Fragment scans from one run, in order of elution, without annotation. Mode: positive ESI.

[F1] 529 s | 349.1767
m/e:
345.0337 341.9698 327.8325 190.8962
abundance:
6461 8078 9999 5351

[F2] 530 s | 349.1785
m/e:
349.1780 285.8045 138.9036 101.0571
abundance:
9999 736 993 1969

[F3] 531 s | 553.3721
m/e:
553.3736 551.6287 551.4109 550.6249 550.5023 539.3016 536.9986 528.9991 527.9865 496.7967 472.2548 462.7379 453.2560 438.9324 386.7500 357.2176 325.2704 308.0195 299.2903 297.0952 255.2585 244.1222 208.9137 197.2276 190.8929 163.9126 142.9321 95.0901
abundance:
9999 911 1378 1355 1533 1333 1822 1955 1311 1178 2489 1178 2044 1044 2289 2289 2066 889 1911 1355 2267 2512 2066 2378 1222 1355 1911 1422

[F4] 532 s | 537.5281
m/e:
537.5334 478.2934 411.1658 310.3133 300.3482 300.3040 299.3034 284.2895 283.2806 282.2783 281.2928 258.8500
abundance:
5288 253 286 286 241 724 1215 253 2041 9999 3415 268

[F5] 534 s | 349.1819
m/e:
349.1824 303.8289 302.2127 284.8057 262.1287 89.0566
abundance:
9999 314 542 1170 314 1181

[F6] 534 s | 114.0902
m/e:
114.0893 97.0620
abundance:
9999 1200

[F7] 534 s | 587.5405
m/e:
587.5483 585.4678 585.2974 563.0071 526.8523 525.2246 519.2748 496.1154 491.4313 468.7979 462.7544 419.1216 405.2198 335.9162 268.8586 249.1246 248.8462 241.9926 217.1044 155.1825 97.1015 80.9475
abundance:
5346 9999 479 458 539 272 338 354 387 322 283 229 376 223 463 381 392 425 479 420 926 354

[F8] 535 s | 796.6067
m/e:
796.6182 793.5289 778.5118 701.4222 689.4165 663.4196 631.0034 563.5504 518.3521 271.2214 255.2316 228.2031 227.1992 190.9131 133.0865 127.1498 117.0924
abundance:
4033 212 238 220 310 218 349 255 356 240 341 1667 9999 231 432 203 233

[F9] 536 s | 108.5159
m/e:
108.0546
abundance:
9999

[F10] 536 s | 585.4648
m/e:
585.4705 583.6089 583.4796 583.4098 583.3292 582.8992 582.5311 560.9595 544.7056 537.5464 463.3665 416.7648 369.7969 340.9901 337.1020 303.1925 300.8760 285.2756 284.0163 273.0840 264.1505 251.2773 248.9626 248.8550 190.8996 184.8857 181.0668 177.1112 175.1300
abundance:
9999 131 239 200 172 532 126 138 163 81 69 414 89 69 128 168 150 140 217 94 62 59 131 165 163 163 133 261 187

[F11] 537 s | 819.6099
m/e:
819.6191 817.5626 816.7109 802.8382 795.5425 791.0231 782.2671 776.7186 757.5397 721.5129 719.4882 711.4357 615.4518 594.4078 558.7589 554.4624 549.5163 545.3522 460.2874 437.2878 432.2101 423.8517 389.2722 350.7997 339.2416 309.2783 290.1984 281.2512 269.2537 267.2461 235.1679 233.1720 190.9064 157.1213 157.0810 155.1059
abundance:
9999 383 399 351 502 620 431 566 329 496 323 458 448 491 410 323 361 572 739 377 464 340 361 405 323 377 534 426 388 345 534 539 437 448 377 367

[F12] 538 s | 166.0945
m/e:
166.0965 148.0731 147.9229 125.0794 124.0868
abundance:
9999 1721 448 3916 7358

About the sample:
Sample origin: Homo sapiens
Mass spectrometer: maXis
Preparation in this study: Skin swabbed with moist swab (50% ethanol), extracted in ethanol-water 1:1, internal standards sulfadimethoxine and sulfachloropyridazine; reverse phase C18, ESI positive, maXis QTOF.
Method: C18 reverse phase, ESI positive, maXis
Material: facial skin swab
Clinical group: healthy
Extract: ethanol-water 1:1
Dataset: Shiseido skin samples
Accession: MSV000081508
